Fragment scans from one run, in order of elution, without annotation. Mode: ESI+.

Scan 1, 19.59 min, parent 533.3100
343.267 | 0.09
403.298 | 0.21
419.396 | 0.08
445.306 | 0.24
459.318 | 0.10
471.400 | 0.08
473.382 | 0.28
475.405 | 0.21
497.473 | 0.12
498.426 | 0.09
514.680 | 0.21
515.549 | 1.00
516.373 | 0.40
524.886 | 0.51

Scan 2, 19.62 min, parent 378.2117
97.091 | 0.33
99.020 | 0.53
101.091 | 0.25
113.038 | 0.24
115.051 | 0.40
123.008 | 0.22
141.112 | 0.20
157.089 | 0.21
248.054 | 0.22
318.264 | 0.21
320.330 | 0.16
343.290 | 0.16
360.297 | 1.00
361.205 | 0.75

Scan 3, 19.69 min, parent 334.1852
109.129 | 0.10
113.066 | 0.12
115.138 | 0.18
149.172 | 0.15
157.150 | 0.22
169.182 | 0.22
171.203 | 0.19
187.193 | 0.10
215.199 | 0.20
274.221 | 0.18
299.290 | 0.17
306.104 | 0.12
316.260 | 0.98
317.201 | 1.00

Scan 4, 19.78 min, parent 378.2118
101.137 | 0.13
111.146 | 0.19
113.102 | 0.24
115.057 | 0.32
123.123 | 0.21
141.128 | 0.23
157.134 | 0.47
231.189 | 0.11
248.111 | 0.33
318.189 | 0.37
332.320 | 0.11
343.213 | 0.17
360.289 | 1.00
361.188 | 0.77

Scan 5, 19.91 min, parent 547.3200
305.182 | 0.26
361.283 | 0.12
379.134 | 0.11
417.340 | 0.22
435.358 | 0.11
459.439 | 0.13
487.308 | 0.25
489.345 | 0.16
501.445 | 0.09
503.331 | 0.10
511.506 | 0.10
528.611 | 0.20
529.483 | 1.00
530.401 | 0.59

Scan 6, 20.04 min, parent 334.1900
101.090 | 0.35
115.118 | 0.22
131.037 | 0.12
149.104 | 0.15
153.117 | 0.14
157.098 | 0.14
169.080 | 0.26
171.180 | 0.18
215.068 | 0.29
257.189 | 0.11
274.207 | 0.27
299.160 | 0.11
316.219 | 0.97
317.167 | 1.00

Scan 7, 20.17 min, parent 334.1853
101.043 | 0.19
109.024 | 0.13
115.129 | 0.18
123.117 | 0.14
149.065 | 0.09
157.149 | 0.12
167.167 | 0.11
169.159 | 0.09
215.213 | 0.17
257.170 | 0.10
274.264 | 0.13
299.274 | 0.09
316.214 | 0.71
317.276 | 1.00

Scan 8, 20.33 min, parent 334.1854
97.033 | 0.19
111.087 | 0.09
113.142 | 0.09
115.134 | 0.12
123.116 | 0.14
149.130 | 0.12
157.141 | 0.15
167.127 | 0.12
169.102 | 0.17
171.152 | 0.25
215.210 | 0.22
299.142 | 0.24
316.265 | 0.74
317.211 | 1.00

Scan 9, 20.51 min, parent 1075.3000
355.119 | 0.26
356.262 | 0.20
357.137 | 0.20
429.210 | 0.16
430.207 | 0.12
431.217 | 0.14
503.197 | 0.11
504.198 | 0.12
579.207 | 0.10
1015.123 | 0.14
1015.992 | 0.14
1038.948 | 0.21
1040.192 | 1.00
1057.957 | 0.13

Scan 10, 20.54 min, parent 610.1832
147.066 | 0.04
149.045 | 0.14
221.084 | 0.29
239.095 | 0.10
266.999 | 0.10
281.051 | 0.19
285.009 | 0.21
299.061 | 0.14
326.966 | 0.03
344.976 | 0.03
355.070 | 1.00
400.984 | 0.15
415.036 | 0.10
418.995 | 0.05

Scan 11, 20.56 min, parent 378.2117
95.123 | 0.16
99.118 | 0.54
111.141 | 0.16
113.075 | 0.29
115.072 | 0.28
157.132 | 0.31
195.149 | 0.14
248.218 | 0.26
318.228 | 0.15
342.324 | 0.14
343.159 | 0.15
359.290 | 0.21
360.288 | 1.00
361.274 | 0.73

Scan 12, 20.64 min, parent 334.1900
97.132 | 0.17
101.089 | 0.27
113.080 | 0.14
115.144 | 0.38
123.072 | 0.19
141.150 | 0.10
149.141 | 0.26
157.101 | 0.14
167.048 | 0.11
169.103 | 0.13
215.195 | 0.30
274.338 | 0.22
316.255 | 1.00
317.169 | 0.85

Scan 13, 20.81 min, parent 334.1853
97.080 | 0.18
113.105 | 0.24
115.105 | 0.13
123.146 | 0.17
125.118 | 0.11
149.172 | 0.12
167.143 | 0.15
169.114 | 0.20
171.104 | 0.20
215.212 | 0.33
274.237 | 0.16
299.132 | 0.16
316.209 | 0.82
317.136 | 1.00

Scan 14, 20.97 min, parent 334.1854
99.108 | 0.15
101.132 | 0.29
113.131 | 0.19
141.161 | 0.15
155.121 | 0.14
157.005 | 0.14
169.126 | 0.20
171.106 | 0.24
204.158 | 0.14
215.114 | 0.27
274.113 | 0.24
299.181 | 0.25
316.292 | 0.68
317.148 | 1.00

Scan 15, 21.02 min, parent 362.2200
99.072 | 0.15
101.069 | 0.09
111.112 | 0.06
113.046 | 0.19
123.097 | 0.06
125.128 | 0.05
137.130 | 0.06
157.147 | 0.11
302.320 | 0.08
306.310 | 0.06
326.196 | 0.06
327.172 | 0.11
344.384 | 0.41
345.298 | 1.00

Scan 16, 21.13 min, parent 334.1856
97.042 | 0.17
111.137 | 0.17
113.153 | 0.21
115.119 | 0.20
123.107 | 0.17
157.178 | 0.17
167.100 | 0.15
169.172 | 0.23
171.131 | 0.34
215.164 | 0.28
274.236 | 0.24
299.205 | 0.17
316.184 | 1.00
317.173 | 0.91

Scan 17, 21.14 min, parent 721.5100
97.064 | 0.74
111.079 | 0.33
113.059 | 0.37
123.042 | 0.49
123.080 | 0.41
133.086 | 1.00
283.265 | 0.36
284.267 | 0.54
463.303 | 0.53
464.310 | 0.59
551.328 | 0.49
607.392 | 0.91
609.400 | 0.36
661.481 | 0.47

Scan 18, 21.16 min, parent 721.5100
283.329 | 0.23
464.423 | 0.30
475.341 | 0.25
477.404 | 0.36
574.591 | 0.39
589.381 | 0.30
591.421 | 0.65
633.470 | 0.46
661.530 | 0.85
663.492 | 0.38
675.636 | 0.26
703.113 | 0.55
703.805 | 1.00
704.731 | 0.33

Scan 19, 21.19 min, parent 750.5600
283.321 | 0.20
619.532 | 0.15
620.443 | 0.18
662.620 | 0.12
663.586 | 1.00
689.722 | 0.19
690.694 | 0.25
692.544 | 0.11
706.621 | 0.11
714.503 | 0.12
715.275 | 0.09
731.831 | 0.18
732.668 | 0.65
733.667 | 0.32

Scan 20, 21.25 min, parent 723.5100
379.274 | 0.07
479.335 | 0.07
537.264 | 0.07
591.252 | 0.07
593.408 | 0.20
623.370 | 0.07
635.522 | 0.12
649.560 | 0.07
663.447 | 0.75
664.530 | 1.00
665.548 | 0.10
704.741 | 0.16
705.560 | 0.63
706.558 | 0.42

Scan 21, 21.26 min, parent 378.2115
97.058 | 0.25
113.056 | 0.28
115.065 | 0.23
123.151 | 0.13
141.121 | 0.25
142.161 | 0.12
157.081 | 0.15
248.221 | 0.22
301.182 | 0.12
318.236 | 0.15
319.307 | 0.14
343.287 | 0.19
360.298 | 1.00
361.208 | 0.35

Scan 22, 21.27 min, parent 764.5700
97.064 | 0.02
102.127 | 1.00
122.081 | 0.01
255.230 | 0.01
269.245 | 0.01
283.262 | 0.03

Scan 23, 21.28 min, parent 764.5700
575.576 | 0.04
634.418 | 0.05
679.378 | 0.04
690.429 | 0.03
703.511 | 0.05
704.539 | 0.06
706.561 | 0.08
720.453 | 0.04
728.602 | 0.06
729.636 | 0.09
745.607 | 0.06
746.575 | 0.24
747.672 | 0.15
764.564 | 1.00

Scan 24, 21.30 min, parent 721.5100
283.336 | 1.00
284.318 | 0.32
407.342 | 0.32
477.320 | 0.39
533.477 | 0.33
547.473 | 0.29
549.516 | 0.35
577.259 | 0.40
591.523 | 0.35
661.563 | 0.79
663.523 | 0.41
685.820 | 0.34
703.746 | 0.60
704.710 | 0.39

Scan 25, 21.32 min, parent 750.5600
365.306 | 0.20
504.248 | 0.20
619.550 | 0.30
620.465 | 0.57
662.872 | 0.28
663.716 | 0.84
665.484 | 0.24
689.695 | 0.23
692.463 | 0.32
714.794 | 0.30
715.802 | 0.19
731.609 | 0.38
732.754 | 1.00
733.615 | 0.37

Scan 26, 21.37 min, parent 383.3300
327.078 | 0.21
365.320 | 0.01
383.330 | 1.00

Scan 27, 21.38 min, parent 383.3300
123.107 | 0.04
163.128 | 0.03
239.189 | 0.03
247.303 | 0.04
251.141 | 0.04
253.113 | 0.07
295.166 | 0.08
309.101 | 0.04
323.234 | 0.09
325.232 | 0.05
327.115 | 1.00
337.278 | 0.05
347.261 | 0.03
365.271 | 0.46

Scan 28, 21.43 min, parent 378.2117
97.026 | 0.28
99.089 | 0.38
101.139 | 0.18
111.052 | 0.16
113.048 | 0.23
115.029 | 0.37
123.069 | 0.22
141.118 | 0.19
157.141 | 0.25
248.144 | 0.23
318.170 | 0.23
343.366 | 0.14
360.353 | 1.00
361.153 | 0.40

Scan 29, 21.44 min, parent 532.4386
332.171 | 0.02
345.312 | 0.03
346.273 | 0.05
402.321 | 0.02
445.237 | 0.02
455.312 | 0.04
472.327 | 0.05
474.293 | 0.04
488.752 | 0.03
496.331 | 0.04
497.431 | 0.14
514.470 | 0.26
515.416 | 1.00
524.048 | 0.02

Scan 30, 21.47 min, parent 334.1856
97.058 | 0.24
99.100 | 0.20
101.136 | 0.17
113.097 | 0.14
115.149 | 0.22
141.124 | 0.13
157.094 | 0.15
169.056 | 0.23
171.141 | 0.25
204.203 | 0.13
215.199 | 0.22
299.192 | 0.17
316.219 | 0.94
317.214 | 1.00

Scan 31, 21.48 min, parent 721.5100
99.044 | 0.39
184.071 | 0.45
223.098 | 0.36
283.263 | 1.00
589.376 | 0.35
666.637 | 0.35
688.580 | 0.37
701.223 | 0.32

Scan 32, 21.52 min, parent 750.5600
283.275 | 0.21
591.746 | 0.24
620.454 | 0.26
663.605 | 0.35
690.520 | 0.65
691.539 | 0.15
692.522 | 0.18
706.626 | 0.17
714.332 | 0.15
715.385 | 0.22
731.573 | 0.34
732.619 | 1.00
733.707 | 0.32
741.970 | 0.14

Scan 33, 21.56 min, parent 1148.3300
355.336 | 0.18
429.293 | 0.30
519.174 | 0.15
664.684 | 0.15
707.916 | 0.23
735.936 | 0.18
746.585 | 0.16
791.971 | 0.25
832.250 | 0.19
1063.463 | 0.29
1104.660 | 0.22
1108.208 | 0.21
1113.593 | 1.00
1130.381 | 0.37

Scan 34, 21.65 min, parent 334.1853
99.092 | 0.20
101.046 | 0.34
113.091 | 0.21
115.073 | 0.22
123.050 | 0.15
157.106 | 0.25
167.074 | 0.18
169.104 | 0.20
171.152 | 0.24
215.122 | 0.24
288.332 | 0.15
299.197 | 0.21
316.144 | 0.86
317.197 | 1.00

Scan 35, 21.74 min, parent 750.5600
283.333 | 0.17
620.462 | 0.19
663.578 | 0.18
665.508 | 0.16
688.878 | 0.12
689.690 | 0.25
690.558 | 0.35
691.834 | 0.13
692.526 | 0.18
706.529 | 0.12
715.485 | 0.15
731.779 | 0.47
732.653 | 1.00
733.570 | 0.32

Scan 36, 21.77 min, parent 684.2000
149.045 | 0.22
207.032 | 0.08
221.085 | 0.50
225.043 | 0.26
239.095 | 0.15
281.051 | 0.18
285.009 | 0.14
299.062 | 0.13
341.018 | 1.00
355.070 | 0.92
359.028 | 0.76
400.985 | 0.16
429.089 | 0.92
475.003 | 0.08

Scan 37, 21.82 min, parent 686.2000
149.045 | 0.54
221.084 | 0.63
225.043 | 0.46
341.018 | 0.97
342.018 | 0.51
343.016 | 1.00
355.070 | 0.67
356.071 | 0.41
357.068 | 0.72
359.028 | 0.71
360.029 | 0.44
361.026 | 0.80
429.088 | 0.27
431.087 | 0.49

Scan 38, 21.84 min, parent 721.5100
125.097 | 0.42
181.083 | 0.54
197.079 | 0.48
205.033 | 0.55
227.891 | 0.42
283.263 | 1.00
284.266 | 0.71
293.133 | 0.52
443.542 | 0.46
464.307 | 0.54
482.916 | 0.42
550.626 | 0.44
663.370 | 0.42
717.594 | 0.43

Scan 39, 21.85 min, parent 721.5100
463.338 | 0.16
477.122 | 0.23
517.356 | 0.19
533.481 | 0.16
535.372 | 0.18
591.399 | 0.50
633.537 | 0.21
647.427 | 0.20
661.481 | 1.00
663.511 | 0.37
694.716 | 0.35
702.852 | 0.27
703.645 | 0.88
704.609 | 0.39

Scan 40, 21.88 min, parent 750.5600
562.384 | 0.16
620.339 | 0.20
663.582 | 0.25
665.543 | 0.25
689.738 | 0.19
690.625 | 0.54
692.502 | 0.27
704.904 | 0.15
706.335 | 0.16
714.640 | 0.17
715.581 | 0.23
731.718 | 0.45
732.617 | 1.00
733.574 | 0.42

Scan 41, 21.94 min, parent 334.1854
99.130 | 0.21
101.050 | 0.23
109.094 | 0.13
113.118 | 0.23
115.127 | 0.18
149.152 | 0.23
167.156 | 0.11
169.219 | 0.21
171.073 | 0.24
215.206 | 0.31
274.200 | 0.11
299.224 | 0.16
316.220 | 0.87
317.130 | 1.00

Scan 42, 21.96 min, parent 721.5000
91.028 | 0.33
197.081 | 0.42
226.175 | 0.36
232.286 | 0.40
283.262 | 1.00
290.313 | 0.38
296.762 | 0.39
311.298 | 0.34
327.378 | 0.37
439.864 | 0.38
443.779 | 0.34
605.372 | 0.46
615.716 | 0.34
695.173 | 0.37

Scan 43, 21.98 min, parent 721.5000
447.064 | 0.17
477.465 | 0.17
533.454 | 0.18
591.433 | 0.49
633.473 | 0.29
647.477 | 0.17
661.509 | 0.77
663.583 | 0.38
677.241 | 0.17
686.601 | 0.16
694.672 | 0.24
702.684 | 0.28
703.641 | 1.00
704.675 | 0.27

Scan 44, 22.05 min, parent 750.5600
283.240 | 0.15
603.596 | 0.12
620.467 | 0.26
662.558 | 0.18
663.521 | 0.23
665.360 | 0.26
689.785 | 0.31
690.718 | 0.37
692.643 | 0.17
704.685 | 0.13
715.586 | 0.14
731.727 | 0.40
732.667 | 1.00
733.636 | 0.35

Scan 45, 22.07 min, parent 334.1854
109.108 | 0.15
113.058 | 0.27
115.107 | 0.19
123.157 | 0.14
149.082 | 0.17
157.028 | 0.17
169.063 | 0.22
171.159 | 0.16
215.254 | 0.36
274.180 | 0.19
288.331 | 0.12
290.227 | 0.12
316.220 | 1.00
317.261 | 0.86

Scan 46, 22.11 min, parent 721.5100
95.086 | 0.43
117.146 | 0.39
254.950 | 0.39
263.057 | 0.37
265.039 | 0.41
283.263 | 1.00
294.275 | 0.38
391.664 | 0.41
429.939 | 0.42
471.236 | 0.40
533.829 | 0.56
618.719 | 0.44
637.205 | 0.42
638.181 | 0.39

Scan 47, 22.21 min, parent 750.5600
506.345 | 0.03
517.226 | 0.03
620.513 | 0.08
663.499 | 0.05
665.476 | 0.03
689.615 | 0.05
690.413 | 0.06
691.486 | 0.04
692.415 | 0.04
714.985 | 0.06
731.745 | 0.07
732.685 | 0.25
733.574 | 0.10
750.563 | 1.00

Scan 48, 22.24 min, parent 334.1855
99.062 | 0.18
123.160 | 0.17
149.164 | 0.11
157.138 | 0.23
167.142 | 0.12
169.140 | 0.18
171.130 | 0.18
202.240 | 0.12
203.164 | 0.10
215.209 | 0.24
274.217 | 0.19
299.280 | 0.32
316.218 | 1.00
317.179 | 0.92

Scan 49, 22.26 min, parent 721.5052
95.085 | 0.89
97.064 | 0.40
123.041 | 0.49
123.117 | 0.48
171.102 | 0.68
267.835 | 0.41
283.264 | 1.00
313.778 | 0.39
342.788 | 0.43
409.214 | 0.45
433.368 | 0.39
465.350 | 0.74
478.899 | 0.39
511.193 | 0.40

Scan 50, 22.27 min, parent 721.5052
465.489 | 0.29
477.332 | 0.15
533.287 | 0.27
551.545 | 0.21
591.466 | 0.55
633.429 | 0.26
647.499 | 0.16
661.578 | 0.77
663.533 | 0.27
686.049 | 0.16
694.634 | 0.20
702.855 | 0.24
703.658 | 1.00
704.682 | 0.30

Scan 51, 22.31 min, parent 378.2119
95.112 | 0.12
99.035 | 0.35
101.092 | 0.14
111.153 | 0.22
113.051 | 0.26
115.060 | 0.37
123.102 | 0.23
141.061 | 0.14
157.094 | 0.18
248.213 | 0.30
318.321 | 0.19
343.209 | 0.19
360.341 | 1.00
361.233 | 0.70

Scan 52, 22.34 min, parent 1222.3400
355.038 | 0.43
505.185 | 0.27
653.129 | 0.28
872.357 | 0.38
970.960 | 0.35
978.031 | 0.23
1006.130 | 0.36
1035.901 | 0.31
1049.925 | 0.32
1136.823 | 0.24
1164.108 | 0.33
1186.742 | 1.00
1187.513 | 0.32
1204.216 | 0.32

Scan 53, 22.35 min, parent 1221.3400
341.136 | 0.13
355.239 | 0.26
429.120 | 0.36
430.197 | 0.14
968.255 | 0.14
1030.234 | 0.42
1135.353 | 0.24
1137.051 | 0.14
1161.159 | 0.28
1177.158 | 0.15
1185.145 | 0.18
1186.357 | 1.00
1203.192 | 0.59
1204.225 | 0.26

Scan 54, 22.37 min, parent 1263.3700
907.540 | 0.30
1025.580 | 0.45
1033.816 | 0.34
1046.765 | 0.60
1076.165 | 0.36
1096.336 | 0.51
1175.120 | 0.35
1203.194 | 0.89
1205.217 | 0.39
1232.966 | 0.49
1236.404 | 0.33
1245.038 | 1.00
1245.978 | 0.79
1247.114 | 0.42

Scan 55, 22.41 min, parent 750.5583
99.044 | 0.42
113.059 | 0.39
115.076 | 0.38
123.081 | 0.68
158.934 | 0.38
177.221 | 0.37
255.237 | 0.41
269.247 | 0.74
283.263 | 1.00
291.972 | 0.37
558.467 | 0.35
569.137 | 0.35
690.535 | 0.69
750.547 | 0.56

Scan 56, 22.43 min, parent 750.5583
283.206 | 0.20
620.537 | 0.19
663.602 | 0.23
665.402 | 0.13
689.772 | 0.47
690.764 | 0.43
692.535 | 0.33
714.793 | 0.14
715.691 | 0.25
722.834 | 0.15
723.824 | 0.31
731.980 | 0.44
732.722 | 1.00
733.601 | 0.47

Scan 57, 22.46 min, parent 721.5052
95.085 | 1.00
97.065 | 0.39
109.101 | 0.78
123.042 | 0.69
137.133 | 0.38
197.076 | 0.40
239.237 | 0.65
283.262 | 0.69
284.261 | 0.45
391.148 | 0.42
427.807 | 0.40
437.204 | 0.44
464.303 | 0.72
465.359 | 1.00

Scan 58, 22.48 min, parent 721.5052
465.448 | 0.45
507.259 | 0.13
533.527 | 0.18
551.553 | 0.24
591.420 | 0.33
633.536 | 0.22
647.459 | 0.18
661.580 | 0.68
663.565 | 0.24
685.568 | 0.14
694.581 | 0.32
702.817 | 0.28
703.656 | 1.00
704.529 | 0.33

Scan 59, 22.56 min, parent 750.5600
97.063 | 0.27
97.923 | 0.24
193.081 | 0.25
222.845 | 0.27
255.232 | 0.39
269.245 | 0.32
283.264 | 1.00
284.265 | 0.37
309.213 | 0.26
568.595 | 0.25
607.394 | 0.35
689.530 | 0.73
690.541 | 0.79
723.638 | 0.40

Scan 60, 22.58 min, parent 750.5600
283.287 | 0.26
494.520 | 0.15
620.343 | 0.21
663.587 | 0.13
665.431 | 0.14
689.674 | 0.47
690.529 | 0.61
692.503 | 0.25
704.514 | 0.13
713.852 | 0.14
723.686 | 0.32
731.805 | 0.38
732.672 | 1.00
733.634 | 0.41

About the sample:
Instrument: LTQ Velos ETD
Method: LC-MS/MS lipidomics, positive mode
Run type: blank
Project: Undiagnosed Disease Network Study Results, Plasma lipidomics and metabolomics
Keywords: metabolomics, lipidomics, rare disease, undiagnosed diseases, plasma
